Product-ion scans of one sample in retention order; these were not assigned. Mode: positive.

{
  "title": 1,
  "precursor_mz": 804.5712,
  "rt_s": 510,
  "Mz": [157.1198,175.1309,186.1229,215.1460,244.1658,273.1851,302.2090,302.7098,447.2923,563.3710],
  "height": [51,91,54,66,67,100,60,46,64,65]
}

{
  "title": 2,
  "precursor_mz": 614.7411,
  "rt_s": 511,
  "Mz": [99.0749,115.0729,166.1293,205.1958,273.1908,423.3644,425.3762,508.3310,612.4858,614.7419],
  "height": [14,25,26,20,15,33,32,13,16,100]
}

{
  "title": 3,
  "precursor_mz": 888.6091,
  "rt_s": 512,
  "Mz": [101.0567,115.0738,151.1129,233.1719,470.3871,545.4118,560.8915,858.5078,886.6330,888.6110],
  "height": [5,7,6,5,5,4,5,5,7,100]
}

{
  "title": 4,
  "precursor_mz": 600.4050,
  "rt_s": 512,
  "Mz": [143.0350,177.0978,190.9026,227.8158,281.1855,284.8156,411.3556,452.7200,595.8461,600.4025],
  "height": [14,14,20,14,15,15,18,18,15,100]
}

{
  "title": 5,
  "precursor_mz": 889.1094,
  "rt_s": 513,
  "Mz": [115.0719,292.2218,378.2833,452.3612,622.0372,719.4138,875.3605,886.6292,887.5956,889.1119],
  "height": [7,7,8,6,6,6,6,7,21,100]
}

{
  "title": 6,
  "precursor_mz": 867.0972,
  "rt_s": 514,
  "Mz": [99.0789,115.0732,116.0766,173.0798,192.9005,285.1275,715.4774,864.1393,865.5791,867.0950],
  "height": [7,4,4,4,4,4,4,7,19,100]
}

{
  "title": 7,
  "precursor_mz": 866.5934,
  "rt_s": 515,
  "Mz": [99.0793,137.1028,175.0887,264.1871,563.3937,833.5893,863.6230,864.1196,864.6282,866.5945],
  "height": [3,3,3,3,4,3,4,5,7,100]
}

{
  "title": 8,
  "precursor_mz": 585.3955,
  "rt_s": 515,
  "Mz": [87.0421,108.0911,137.0999,233.1917,272.8650,273.6965,478.3162,505.3533,580.5340,585.3920],
  "height": [7,8,7,13,7,8,10,9,7,100]
}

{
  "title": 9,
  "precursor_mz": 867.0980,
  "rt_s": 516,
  "Mz": [117.0900,175.1340,215.1473,389.2507,795.0582,795.5411,864.6383,865.1257,865.5947,867.0939],
  "height": [8,9,4,5,5,4,7,6,18,100]
}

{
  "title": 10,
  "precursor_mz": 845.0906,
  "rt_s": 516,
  "Mz": [108.0846,115.0770,137.1051,175.1308,233.1694,246.1993,255.2007,302.2450,349.2585,845.0851],
  "height": [19,6,7,14,11,7,7,8,12,100]
}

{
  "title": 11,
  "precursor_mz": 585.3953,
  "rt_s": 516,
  "Mz": [108.0854,166.1226,195.8141,223.1597,244.1665,259.1736,265.8493,452.2872,582.4423,585.3970],
  "height": [12,14,17,10,12,14,16,10,13,100]
}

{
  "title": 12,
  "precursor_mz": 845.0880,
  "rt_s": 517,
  "Mz": [108.0833,115.0740,117.0900,233.1705,291.7253,436.1314,469.3441,842.6151,843.5605,845.0888],
  "height": [5,4,14,9,4,4,7,6,15,100]
}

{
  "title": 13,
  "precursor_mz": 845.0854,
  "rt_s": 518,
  "Mz": [175.1320,233.1716,284.8127,313.2398,407.3153,677.4408,842.1000,842.6117,843.5693,845.0812],
  "height": [6,5,3,4,3,3,4,3,17,100]
}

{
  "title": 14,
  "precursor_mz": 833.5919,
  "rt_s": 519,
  "Mz": [115.0727,175.1321,186.1247,215.1448,244.1658,273.1866,302.2128,302.7116,331.2302,505.3402],
  "height": [35,33,57,50,100,44,45,29,57,30]
}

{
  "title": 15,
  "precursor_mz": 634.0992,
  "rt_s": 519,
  "Mz": [99.0789,108.0881,117.0890,175.1212,185.1157,215.1497,217.1462,302.2129,311.2469,380.2525],
  "height": [95,86,65,79,95,100,74,95,74,74]
}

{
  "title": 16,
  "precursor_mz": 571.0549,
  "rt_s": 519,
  "Mz": [81.0312,97.0641,108.0895,134.9951,156.0937,347.7849,375.2274,447.2885,567.8947,571.0508],
  "height": [12,8,7,8,7,7,8,11,10,100]
}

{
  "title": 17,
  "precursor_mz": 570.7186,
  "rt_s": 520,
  "Mz": [108.0875,109.0258,137.0992,218.8657,244.8387,249.1094,275.1596,466.7468,505.2219,570.7175],
  "height": [12,8,12,10,10,9,8,9,11,100]
}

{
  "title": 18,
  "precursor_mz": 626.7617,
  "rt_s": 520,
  "Mz": [147.1042,175.1306,190.9035,228.9073,290.9230,476.9986,542.0023,623.0287,624.0358,625.0329],
  "height": [18,22,26,15,19,15,18,100,73,18]
}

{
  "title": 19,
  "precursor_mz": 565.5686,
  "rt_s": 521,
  "Mz": [281.2941,282.2799,283.2914,299.3070,309.3273,310.3130,311.3244,409.2683,438.8084,565.5692],
  "height": [27,86,20,16,19,65,19,16,17,100]
}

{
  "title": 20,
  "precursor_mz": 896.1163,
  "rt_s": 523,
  "Mz": [101.0951,117.0906,190.9025,262.1931,358.2604,769.8212,843.5828,893.1329,894.6129,896.1166],
  "height": [4,6,5,6,6,5,4,6,18,100]
}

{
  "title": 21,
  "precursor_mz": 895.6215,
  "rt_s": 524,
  "Mz": [117.0902,175.1325,233.1747,263.2042,317.1924,320.7073,397.2427,777.8549,893.1331,895.6102],
  "height": [8,10,6,8,6,6,7,6,8,100]
}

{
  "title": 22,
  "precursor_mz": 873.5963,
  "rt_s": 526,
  "Mz": [117.0906,173.0801,175.1364,234.1757,284.2079,284.8174,349.2521,701.5284,705.4705,873.6062],
  "height": [13,8,8,9,17,11,9,8,8,100]
}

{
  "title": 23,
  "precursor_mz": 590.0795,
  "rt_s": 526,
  "Mz": [79.0623,108.0854,161.1223,186.1211,229.8232,233.1721,273.1989,310.3113,587.5491,588.5571],
  "height": [12,12,13,12,12,17,16,11,100,57]
}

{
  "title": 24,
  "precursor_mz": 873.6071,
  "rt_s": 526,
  "Mz": [99.0739,108.0863,157.1210,175.1514,233.1720,243.1588,255.1939,291.2162,585.4338,873.6042],
  "height": [4,3,3,4,7,3,4,6,5,100]
}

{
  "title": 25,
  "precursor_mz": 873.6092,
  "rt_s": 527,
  "Mz": [157.1185,175.1361,195.1471,226.1667,233.1750,497.2699,536.8475,679.4649,871.6053,873.6018],
  "height": [5,5,5,5,4,5,4,8,10,100]
}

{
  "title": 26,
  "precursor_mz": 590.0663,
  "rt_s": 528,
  "Mz": [115.0739,117.0895,157.1181,215.1501,247.8365,447.2922,532.2424,587.5504,588.5452,590.0615],
  "height": [7,23,11,16,8,7,9,100,27,70]
}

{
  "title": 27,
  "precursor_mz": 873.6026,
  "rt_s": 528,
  "Mz": [226.1656,233.1744,253.1961,389.2567,447.2810,564.4019,853.5844,871.1359,871.6293,873.6039],
  "height": [3,3,3,4,3,3,3,5,6,100]
}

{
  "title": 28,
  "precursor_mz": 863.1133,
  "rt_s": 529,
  "Mz": [101.0934,175.1326,186.1225,244.1654,273.1868,447.3022,621.4268,679.4500,737.5028,795.5446],
  "height": [28,30,31,100,31,26,27,42,30,35]
}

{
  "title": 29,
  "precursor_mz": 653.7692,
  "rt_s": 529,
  "Mz": [81.0250,101.0911,190.8998,203.1457,215.1436,217.1075,273.1910,279.8681,341.2235,653.7707],
  "height": [9,9,11,9,10,11,14,8,8,100]
}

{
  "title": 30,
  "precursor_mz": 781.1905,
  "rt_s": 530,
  "Mz": [117.0896,284.8207,299.0644,350.1922,357.0737,364.2363,371.1339,373.1000,779.1158,781.1841],
  "height": [19,16,12,12,10,12,11,16,14,100]
}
